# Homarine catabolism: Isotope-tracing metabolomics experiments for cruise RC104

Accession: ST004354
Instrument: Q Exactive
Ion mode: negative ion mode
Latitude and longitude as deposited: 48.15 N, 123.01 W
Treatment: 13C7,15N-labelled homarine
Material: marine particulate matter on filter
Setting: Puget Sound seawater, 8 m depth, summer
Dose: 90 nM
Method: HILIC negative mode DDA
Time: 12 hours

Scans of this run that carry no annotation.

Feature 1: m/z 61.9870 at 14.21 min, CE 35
* 61.9871 <100>
* 61.9951 <27>

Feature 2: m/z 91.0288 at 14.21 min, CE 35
* 50.0024 <22>
* 59.9661 <5>
* 64.0180 <5>
* 74.9895 <51>
* 75.9609 <4>
* 91.0289 <100>

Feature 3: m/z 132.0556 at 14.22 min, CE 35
* 58.0286 <4>
* 64.0180 <10>
* 65.0132 <15>
* 67.0289 <73>
* 74.9926 <36>
* 81.0445 <15>
* 91.0289 <100>
* 93.0000 <9>
* 105.0446 <36>
* 132.0557 <89>

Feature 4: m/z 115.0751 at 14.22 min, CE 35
* 71.0126 <12>
* 71.0490 <15>
* 73.0396 <24>
* 74.9926 <55>
* 76.0732 <5>
* 115.0753 <100>

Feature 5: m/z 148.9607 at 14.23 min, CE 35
* 74.9925 <55>
* 75.9933 <1>
* 90.9700 <1>
* 106.0398 <2>
* 148.9608 <100>

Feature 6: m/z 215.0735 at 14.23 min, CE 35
* 65.9570 <12>
* 66.9648 <23>
* 93.0527 <4>
* 142.9964 <5>
* 143.9999 <4>
* 144.0080 <6>
* 147.0999 <10>
* 148.9609 <20>
* 149.1155 <13>
* 215.0736 <100>

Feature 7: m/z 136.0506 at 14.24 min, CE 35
* 63.9611 <22>
* 65.0133 <22>
* 67.0288 <27>
* 75.9934 <22>
* 94.0398 <23>
* 96.0317 <29>
* 106.0398 <27>
* 109.0396 <31>
* 118.0400 <39>
* 136.0506 <100>

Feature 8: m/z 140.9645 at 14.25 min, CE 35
* 63.9612 <5>
* 74.9926 <100>
* 140.9649 <2>

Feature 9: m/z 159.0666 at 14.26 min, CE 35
* 65.0133 <41>
* 74.9926 <91>
* 76.9900 <16>
* 78.9176 <100>
* 93.0527 <19>
* 106.0398 <67>
* 118.0400 <24>
* 132.0556 <52>
* 135.9815 <20>
* 159.0667 <65>

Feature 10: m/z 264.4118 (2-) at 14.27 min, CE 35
* 216.4372 <58>
* 224.9420 <100>
* 225.4425 <82>
* 225.9415 <54>
* 237.9326 <58>
* 238.4323 <75>
* 238.9313 <70>
* 251.4230 <62>
* 290.9220 <82>
* 308.9325 <55>

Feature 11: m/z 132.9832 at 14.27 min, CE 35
* 65.0133 <1>
* 71.0126 <1>
* 74.9926 <8>
* 91.0289 <1>
* 93.0001 <3>
* 106.0398 <2>
* 115.0024 <1>
* 132.9832 <100>

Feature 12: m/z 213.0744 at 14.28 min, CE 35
* 63.9612 <10>
* 64.9691 <21>
* 92.0494 <3>
* 93.0527 <3>
* 136.0428 <3>
* 141.0007 <3>
* 142.0042 <5>
* 147.0999 <8>
* 149.1156 <12>
* 213.0781 <100>

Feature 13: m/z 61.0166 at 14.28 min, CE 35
* 60.9919 <100>

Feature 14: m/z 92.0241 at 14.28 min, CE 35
* 50.0024 <6>
* 61.0237 <2>
* 64.0181 <3>
* 65.0133 <100>
* 71.9401 <2>
* 92.0241 <61>

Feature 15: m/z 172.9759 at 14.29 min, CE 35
* 65.0133 <4>
* 74.9926 <53>
* 90.9702 <13>
* 91.0289 <3>
* 132.0557 <10>
* 132.9833 <100>
* 146.0350 <5>
* 154.9466 <11>
* 154.9588 <4>
* 172.9760 <90>

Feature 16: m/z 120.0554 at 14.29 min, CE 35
* 59.0843 <2>
* 61.9870 <4>
* 65.0132 <3>
* 65.9972 <2>
* 79.0288 <5>
* 120.0556 <100>

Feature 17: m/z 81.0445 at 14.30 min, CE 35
* 63.9613 <1>
* 64.0180 <4>
* 65.0133 <16>
* 69.9017 <1>
* 72.9997 <1>
* 78.9578 <2>
* 81.0445 <100>

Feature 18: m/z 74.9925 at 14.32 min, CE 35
* 74.9926 <100>

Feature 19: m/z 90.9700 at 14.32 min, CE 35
* 50.0024 <2>
* 59.9660 <1>
* 74.9895 <9>
* 80.9286 <1>
* 90.9701 <100>

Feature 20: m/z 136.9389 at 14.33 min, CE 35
* 67.0290 <1>
* 79.9561 <1>
* 93.0332 <1>
* 136.9390 <100>

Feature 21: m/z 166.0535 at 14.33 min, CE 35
* 74.9926 <2>
* 79.9561 <44>
* 80.9639 <4>
* 81.0446 <1>
* 82.0398 <1>
* 97.0396 <1>
* 97.9778 <1>
* 124.0505 <2>
* 150.0081 <1>
* 166.0536 <100>

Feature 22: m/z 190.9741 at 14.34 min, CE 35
* 74.9926 <1>
* 90.9701 <3>
* 108.0555 <1>
* 132.9832 <2>
* 150.9584 <2>
* 164.9385 <7>
* 172.9634 <1>
* 190.9741 <100>

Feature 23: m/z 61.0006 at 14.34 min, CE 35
* 60.9918 <100>

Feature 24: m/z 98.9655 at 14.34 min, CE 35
* 81.9519 <100>
* 81.9604 <14>

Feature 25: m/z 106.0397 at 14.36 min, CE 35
* 58.9230 <1>
* 59.9953 <1>
* 64.0180 <11>
* 65.0133 <15>
* 79.0290 <1>
* 87.0431 <1>
* 106.0398 <100>

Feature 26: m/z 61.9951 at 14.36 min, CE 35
* 61.9871 <100>
* 61.9952 <27>

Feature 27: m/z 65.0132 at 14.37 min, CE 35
* 64.0055 <3>
* 64.9690 <1>
* 65.0133 <100>

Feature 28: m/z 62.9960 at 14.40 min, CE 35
* 60.9919 <1>
* 62.9961 <100>

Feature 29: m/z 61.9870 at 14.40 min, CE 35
* 61.9871 <100>
* 61.9951 <27>

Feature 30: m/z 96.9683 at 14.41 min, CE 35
* 79.9561 <100>
